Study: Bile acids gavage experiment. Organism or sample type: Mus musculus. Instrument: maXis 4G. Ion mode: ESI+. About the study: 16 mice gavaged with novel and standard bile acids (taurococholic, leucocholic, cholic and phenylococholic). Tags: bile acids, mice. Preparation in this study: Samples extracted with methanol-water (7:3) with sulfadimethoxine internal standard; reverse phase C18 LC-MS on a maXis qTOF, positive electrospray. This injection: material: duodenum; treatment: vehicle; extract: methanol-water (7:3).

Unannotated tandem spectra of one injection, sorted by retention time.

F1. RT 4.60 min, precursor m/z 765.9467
337.2491 13
338.2499 3
460.2462 4
462.2652 100
463.2687 28
464.2769 21
465.2851 4
480.2757 70
481.2817 24
482.2772 4
498.2863 72
499.2896 25
500.2846 7
516.2972 45
517.3028 13
518.2930 4

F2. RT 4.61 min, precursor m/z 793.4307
337.2486 12
462.2627 100
463.2671 46
464.2729 13
465.3003 9
480.2809 68
481.2750 21
482.2757 10
498.2864 89
499.2893 27
500.2796 8
516.2959 75
517.3113 17
520.2645 9
533.3207 23
538.2802 77
539.2812 26
540.2859 13

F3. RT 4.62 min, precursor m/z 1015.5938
337.2530 4
462.2661 100
463.2668 30
464.2753 13
480.2750 82
481.2780 25
482.2798 9
498.2862 73
499.2888 20
500.2890 9
516.2966 43
517.2986 15
518.3082 3
1015.5881 4

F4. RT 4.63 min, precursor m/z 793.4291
159.1151 5
337.2527 11
462.2669 100
463.2386 8
463.2741 17
464.2652 13
480.2691 54
481.2781 20
498.2879 63
499.2857 22
500.2911 9
516.2972 55
517.2995 17
533.3237 16
534.3394 5
538.2753 71
539.2884 20
551.2004 6

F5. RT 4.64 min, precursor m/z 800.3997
337.2507 13
462.2656 100
463.2657 25
464.2749 13
480.2746 65
481.2751 37
482.2884 13
498.2398 8
498.2859 55
499.2888 24
500.2948 11
516.2996 57
517.2979 21
533.1910 7
533.3226 15
538.2739 9
551.1900 14
552.1957 11

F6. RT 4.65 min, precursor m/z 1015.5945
337.2524 8
462.2653 100
463.2680 31
464.2718 15
480.2769 90
481.2783 27
482.2758 9
498.2861 84
499.2895 23
500.2870 8
516.2963 47
517.2994 14

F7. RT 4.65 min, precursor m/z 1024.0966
462.2661 34
463.2656 7
480.2725 56
481.2780 13
482.2738 7
498.2828 94
499.2891 25
500.2869 13
516.2957 100
517.2988 36
518.3007 11
519.3038 7
533.3196 8
1014.5992 6
1015.5954 52
1016.5968 31
1017.5940 18
1018.6113 8

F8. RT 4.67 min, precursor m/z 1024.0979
462.2664 33
463.2677 10
464.2693 6
480.2742 45
481.2791 17
498.2872 97
499.2904 27
500.2930 17
501.2877 4
516.2338 7
516.2970 100
517.2979 43
518.2958 12
519.2973 5
1015.5951 35
1016.5883 26
1017.5884 10
1018.6164 6

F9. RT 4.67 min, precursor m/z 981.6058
185.1320 3
319.2417 5
335.2307 4
337.2503 11
338.2556 5
446.2849 7
462.2655 100
463.2715 27
464.2902 16
480.2779 46
481.2830 14
482.2638 6
498.2847 53
499.2952 13
500.2927 7
516.2939 22
517.2922 9

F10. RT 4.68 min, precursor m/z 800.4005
337.2538 8
462.2649 100
463.2642 34
464.2364 6
464.2758 9
480.2736 89
481.2804 20
482.2564 7
498.2221 6
498.2860 48
499.2848 14
501.3029 6
516.2982 46
517.2935 14
518.3036 9
533.3143 9
538.2717 15
551.2041 7

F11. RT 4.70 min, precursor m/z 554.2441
114.0620 4
130.0893 5
132.0999 4
148.0009 6
166.1573 4
185.1512 5
271.2106 5
484.2552 6
500.2098 5
502.2656 6
503.2553 5
518.2185 5
520.2548 7
536.2330 23
537.2433 4
538.2291 4
538.2706 7
554.2459 100

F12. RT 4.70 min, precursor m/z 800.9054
337.2556 18
462.2630 100
463.2603 27
464.2642 8
480.2714 81
481.2783 29
498.2894 93
499.2835 8
516.2938 49
517.2977 11
519.3004 8
520.1871 7
533.1866 6
533.3179 20
534.3359 10
538.2722 13
539.2888 10
551.2008 28

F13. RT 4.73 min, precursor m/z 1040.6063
462.2625 26
480.2728 29
481.2763 8
498.2874 47
499.2925 10
516.2960 57
517.3038 21
518.3062 6
523.3343 23
524.3466 6
533.3248 31
534.3298 12
538.2801 19
539.2831 9
1031.5867 100
1032.5947 59
1033.5952 31
1034.5975 11

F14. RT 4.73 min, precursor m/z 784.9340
337.2495 11
359.1961 6
413.2628 5
462.2662 65
463.2687 22
464.2708 11
480.2752 41
481.2768 15
482.2769 7
498.2855 38
499.2964 17
500.3002 5
516.2961 32
517.3048 9
520.2753 8
538.2784 100
539.2810 29
540.2769 9

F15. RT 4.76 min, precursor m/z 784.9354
240.1315 5
337.2565 9
462.2668 55
463.2631 16
464.2745 14
480.2740 41
481.2747 9
482.2920 9
498.2854 48
499.2863 21
500.2984 6
516.2969 24
517.2899 5
520.2654 12
534.3215 6
538.2759 100
539.2791 37
540.2797 7

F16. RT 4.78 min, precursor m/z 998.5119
337.2531 9
462.2650 100
463.2682 31
464.2693 10
480.2753 61
481.2791 17
482.2758 7
498.2871 55
499.2899 14
500.2845 6
516.2961 25
517.3011 6

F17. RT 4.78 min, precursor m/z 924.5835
337.2506 5
462.2679 33
463.2660 10
464.2752 4
480.2727 19
482.2792 3
498.2823 16
516.2906 10
922.0067 100
923.0135 21

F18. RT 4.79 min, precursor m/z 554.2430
120.0805 7
136.0726 6
148.0038 21
201.1200 7
295.1889 4
337.2443 8
395.2536 8
413.2701 11
463.2831 4
484.2518 8
485.2493 5
502.2570 10
518.2339 7
534.1992 5
536.2297 22
537.2316 5
551.1984 8
554.2429 100

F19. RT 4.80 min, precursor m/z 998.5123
337.2510 10
338.2542 3
462.2642 100
463.2705 31
464.2745 14
480.2762 59
481.2798 20
482.2803 8
498.2869 40
499.2906 12
500.2874 4
516.2958 18
517.3036 4

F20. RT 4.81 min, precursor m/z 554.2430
126.0211 6
148.0009 3
166.0282 3
298.2046 3
337.2462 7
377.2431 3
395.2540 10
413.2663 6
462.2645 5
484.2502 12
485.2533 3
500.2283 4
502.2636 9
518.2194 8
520.2713 6
536.2364 12
538.2838 7
554.2423 100

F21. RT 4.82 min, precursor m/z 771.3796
126.0226 3
180.1015 27
303.1680 31
304.1709 7
319.2400 3
337.2511 27
338.2530 4
356.1327 19
462.2652 100
463.2676 24
464.2665 6
480.2747 28
481.2123 5
481.2827 8
498.2866 15
516.2979 5

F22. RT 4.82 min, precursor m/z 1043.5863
446.2918 7
462.2624 27
463.2696 14
480.2731 29
481.2795 11
498.2864 35
499.2931 24
501.2347 6
516.2950 69
517.3003 24
533.3218 62
534.3328 17
538.2815 32
1015.5921 7
1031.5907 100
1032.5930 44
1033.5814 18
1034.5945 9

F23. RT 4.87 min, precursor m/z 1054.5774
462.2625 46
463.2685 12
464.2634 6
480.2754 36
481.2760 12
482.2723 7
498.2828 31
499.2880 12
500.2883 6
516.2958 24
517.3022 8
520.2690 7
533.3262 12
538.2794 100
539.2810 39
1032.5928 10
1033.5997 7
1054.5706 6

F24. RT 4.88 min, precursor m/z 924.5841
319.2402 4
337.2500 5
353.2426 3
462.2637 25
463.2746 8
480.2799 14
481.2811 3
482.2812 4
498.2896 7
516.3036 7
612.2684 3
921.8915 4
922.0094 100
923.0212 19

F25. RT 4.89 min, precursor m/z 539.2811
148.0041 100
148.0592 6
209.1294 7
211.1498 6
319.2405 6
337.2514 17
338.2555 7
359.2286 8
377.2417 7
395.2529 28
396.2567 6
413.2615 39
414.2664 11
484.2453 33
485.2546 16
502.2560 20
503.2602 10
520.2675 14

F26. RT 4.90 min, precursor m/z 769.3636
166.0858 5
180.1011 66
181.1055 4
291.1691 5
303.1670 100
304.1715 16
337.2491 9
338.2507 5
356.1315 5
462.2653 30
463.2729 7
464.2802 5
468.2507 11
479.2027 22
480.2061 5
480.2759 12
498.2875 5
520.2656 5

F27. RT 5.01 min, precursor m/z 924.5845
299.1372 5
337.2472 4
389.2649 3
462.2618 40
463.2635 21
464.2683 7
480.2741 32
481.2766 12
482.2827 6
497.2687 3
498.2859 39
499.2935 10
500.2851 4
516.3005 12
520.2629 4
921.9257 4
922.0082 100
923.0064 22

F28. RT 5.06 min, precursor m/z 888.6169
337.2518 20
338.2515 8
353.2458 7
373.2708 9
391.2891 6
426.2984 100
427.3079 20
429.2534 6
430.2517 6
444.3075 82
445.3110 21
462.2615 6
462.3186 42
463.3253 15
480.2787 6
480.3279 49
481.3369 10
482.3396 7

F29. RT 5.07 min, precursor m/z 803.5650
84.0412 9
102.0573 6
129.1005 12
136.0738 8
201.1174 9
209.1333 7
323.2335 12
324.2325 8
341.2478 100
342.2440 23
353.2398 12
355.2571 12
359.2567 90
360.2573 19
377.2716 11
393.2142 12
395.2347 8
399.1977 7

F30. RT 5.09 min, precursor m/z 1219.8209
353.2457 24
354.2496 6
371.2556 11
373.2719 4
389.2661 58
390.2695 15
407.2774 8
795.5397 9
796.5403 6
813.5500 100
814.5530 53
815.5568 16

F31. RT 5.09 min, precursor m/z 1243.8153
389.2648 4
424.3038 20
425.3069 14
426.3107 7
429.2596 39
430.2641 11
447.2694 11
448.2726 3
813.5565 3
814.5500 5
815.5595 5
831.5778 4
832.5883 3
835.5323 100
836.5356 53
837.5388 19
838.5411 4

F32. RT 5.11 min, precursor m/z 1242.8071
389.2661 8
390.2703 5
407.2794 5
424.3007 42
425.3062 24
426.3105 7
429.2583 48
430.2646 12
447.2699 12
813.5551 7
814.5491 9
815.5557 7
830.5741 7
831.5739 6
832.5894 6
835.5320 100
836.5340 60
837.5301 15

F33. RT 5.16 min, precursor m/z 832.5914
335.2319 7
353.2451 57
354.2482 15
355.2586 53
356.2646 11
371.2568 31
372.2608 11
373.2726 100
374.2722 36
389.2659 65
390.2740 11
391.2821 82
392.2848 15
407.2729 10
424.3065 26
426.3200 28
429.2612 7
431.2778 7

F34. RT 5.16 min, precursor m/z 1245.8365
319.1974 6
373.2758 8
426.3176 69
427.3209 32
429.2577 19
431.2757 31
432.2769 11
498.2826 6
817.5815 26
818.5984 12
835.5374 16
836.5425 24
837.5521 100
838.5538 58
839.5601 77
840.5610 36
841.5359 9
841.5792 9

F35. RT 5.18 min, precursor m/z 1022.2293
136.0732 7
229.0787 9
350.1707 9
355.2662 10
373.2711 59
374.2688 14
389.2669 6
391.2818 100
392.2885 35
431.2708 6
463.2699 6
464.2795 7
498.2881 10
615.2742 6
799.5733 6
817.5825 41
818.5947 26
820.6205 6

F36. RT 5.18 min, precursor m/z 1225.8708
355.2654 7
373.2738 50
374.2794 8
389.2587 9
391.2816 70
392.2881 8
407.2757 7
413.3145 7
426.3201 14
431.2871 8
480.2694 8
799.5669 14
800.5849 8
815.5818 29
816.5836 14
817.5811 100
818.5827 54
819.6010 19

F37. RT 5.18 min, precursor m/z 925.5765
337.2482 15
365.2785 15
462.2646 70
463.2537 72
464.2739 56
465.2834 13
480.2739 71
481.2651 48
482.2858 22
498.2818 36
499.2788 22
500.3050 14
516.2971 12
517.2856 11
517.3267 9
520.2699 24
922.0114 100
923.0167 36

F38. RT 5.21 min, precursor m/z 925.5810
383.2938 6
462.2655 14
463.2547 32
464.2788 37
465.2821 17
480.2906 9
481.2599 16
482.2901 20
483.2994 8
498.2823 8
500.3023 16
516.2984 6
517.3263 14
520.2683 12
522.2883 12
922.0096 100
923.0156 33
924.0042 10

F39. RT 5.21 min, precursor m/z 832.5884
131.0686 7
227.1791 12
353.2433 28
355.2624 10
371.2557 100
372.2570 19
373.2665 13
374.2719 10
389.2662 94
390.2702 21
391.2804 21
406.3005 10
424.3014 19
425.1786 8
425.3057 7
429.2585 27
430.2590 7
431.2729 7

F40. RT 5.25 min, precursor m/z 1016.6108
357.1344 6
462.2679 18
463.2544 8
464.2784 100
465.2839 20
480.2764 17
481.2845 8
482.2913 49
483.2931 15
498.2872 15
500.3040 24
501.3035 7
516.2969 10
517.3268 8
520.2646 8
522.2822 26
523.2901 8
999.6021 6

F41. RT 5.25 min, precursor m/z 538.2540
132.0991 12
148.0036 64
165.0907 11
166.0553 9
184.0723 25
385.3047 36
403.3250 9
413.2668 13
443.3243 8
464.2724 13
484.2457 22
485.2270 8
486.2658 11
502.2322 12
504.2715 15
520.2527 11
536.2301 12
538.2477 100

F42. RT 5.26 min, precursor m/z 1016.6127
464.2806 77
465.2849 35
480.2877 11
482.2916 87
483.2955 17
498.2904 33
499.2927 20
500.3007 100
501.3067 20
516.3004 29
517.2778 10
517.3254 41
518.3373 17
520.2610 10
522.2861 50
999.5992 50
1000.6048 30
1001.6168 12

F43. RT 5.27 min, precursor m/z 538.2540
148.0034 27
184.0735 8
241.1945 9
273.2166 8
367.3032 11
385.3082 24
395.2495 8
413.2515 14
484.2468 10
486.2567 15
502.1693 9
502.2245 11
503.2633 10
504.2554 11
504.3109 12
518.1826 10
520.2385 14
538.2467 100

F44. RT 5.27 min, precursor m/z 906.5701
129.1036 4
464.2805 100
465.2816 36
466.2897 6
482.2875 19
483.2909 8
500.3110 4

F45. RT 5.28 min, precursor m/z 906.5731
353.2403 3
464.2808 100
465.2833 29
466.2815 11
482.2910 14
483.2857 4
500.3073 5

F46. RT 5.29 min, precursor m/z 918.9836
136.0767 17
159.0900 15
186.0872 24
295.1631 15
299.1832 15
429.2663 16
464.2791 100
465.2791 33
480.2755 21
482.2898 64
498.2845 38
500.3024 71
508.2979 15
517.3301 37
522.2847 17
523.2853 19
527.2441 25
906.5984 18

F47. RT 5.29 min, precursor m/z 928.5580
136.0755 14
159.0928 10
213.0882 7
389.2742 7
462.2585 7
464.2810 37
465.2882 25
466.2909 11
482.2938 11
484.2916 13
486.2666 11
487.2542 8
501.3100 8
504.2672 25
520.2702 8
522.2852 100
523.2925 21
524.2870 10

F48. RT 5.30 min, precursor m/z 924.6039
120.0827 8
353.1613 3
462.2725 4
464.2801 40
465.2789 11
466.2780 7
467.2712 6
482.2886 21
483.2958 8
484.2971 7
486.2623 4
500.3016 20
501.3025 5
504.2687 6
517.3293 8
522.2793 10
922.0073 100
923.0162 26

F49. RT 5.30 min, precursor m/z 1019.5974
464.2796 78
465.2736 16
480.2688 13
482.2936 55
483.3026 26
498.2908 13
500.3012 97
501.3082 50
516.2959 11
517.3290 24
520.2676 26
522.2828 100
523.2895 39
524.2822 12
999.5989 35
1000.6088 26
1001.6047 13
1016.6052 9

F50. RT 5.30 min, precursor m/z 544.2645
133.0980 9
147.1299 7
197.1413 7
219.1362 5
241.1936 7
243.0845 6
251.1614 7
273.1810 6
299.1567 5
349.2486 6
362.1447 6
375.1546 6
391.1255 6
444.3162 8
464.2573 6
467.3056 8
506.2248 5
544.2671 100

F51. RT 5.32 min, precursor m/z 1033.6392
464.2795 100
465.2850 22
482.2894 47
483.2974 8
484.2968 9
500.3016 74
501.3127 19
517.3221 11
520.2599 8
522.2839 61
523.2880 12
524.2884 9
530.2510 12
538.2643 9
544.2636 10
999.6019 14
1000.6037 11
1021.5776 10

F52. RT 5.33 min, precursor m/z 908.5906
110.0688 3
339.2729 4
464.2802 100
465.2859 27
466.2802 7
480.2747 3
482.2903 29
483.2947 8
484.2950 3
500.3005 28
501.3079 8

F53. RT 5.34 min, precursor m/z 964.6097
186.0880 7
211.1465 6
373.2724 6
464.1947 6
464.2840 100
465.2851 32
466.2829 9
482.2941 27
500.3008 46
501.3013 10
502.2911 9
516.3008 9
517.3169 8
522.2828 18
523.2929 10
539.2770 10
553.2275 7
556.2179 9

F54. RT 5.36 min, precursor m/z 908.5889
464.2806 100
465.2834 29
466.2825 8
482.2922 33
483.2954 10
500.3019 31
501.3048 9

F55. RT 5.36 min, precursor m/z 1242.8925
355.2629 4
373.2723 15
374.2757 4
391.2827 3
426.3192 82
427.3228 21
428.3241 3
799.5712 4
817.5817 100
818.5862 53
819.5892 15
834.6088 51
835.6132 26
836.6125 7

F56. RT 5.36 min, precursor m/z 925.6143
355.2645 9
373.2722 16
462.2666 15
463.2650 8
464.2801 92
465.2858 32
480.2772 22
481.2806 9
482.2904 65
483.2973 15
498.2867 14
500.3025 100
501.3071 29
502.3025 8
517.3292 14
522.2844 41
922.0130 39
923.0067 13

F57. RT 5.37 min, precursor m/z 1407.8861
373.2796 4
464.2761 13
466.2788 5
482.2980 9
483.2887 7
500.3011 78
501.3035 25
502.3073 7
817.5877 5
908.5817 8
909.5956 4
997.5749 6
998.5764 4
999.4996 5
999.6011 100
1000.6066 53
1001.6080 28
1002.6137 10

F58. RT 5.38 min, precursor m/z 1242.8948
373.2713 10
426.3182 64
427.3217 16
799.5692 4
817.5807 100
818.5839 56
819.5862 15
834.6071 63
835.6107 32
836.6125 9
839.5623 5

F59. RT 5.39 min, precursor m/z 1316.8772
464.2792 8
482.2879 15
483.2921 5
500.3004 100
501.3026 28
502.3001 9
908.5887 27
909.5930 14
910.5903 6

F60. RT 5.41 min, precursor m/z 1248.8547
373.2708 9
374.2743 6
426.3181 38
427.3210 32
428.3245 12
431.2733 31
432.2769 8
817.5803 21
818.5839 48
819.5875 39
820.5902 14
834.6065 9
835.6094 24
836.6132 22
837.6160 8
839.5617 100
840.5667 54
841.5690 16
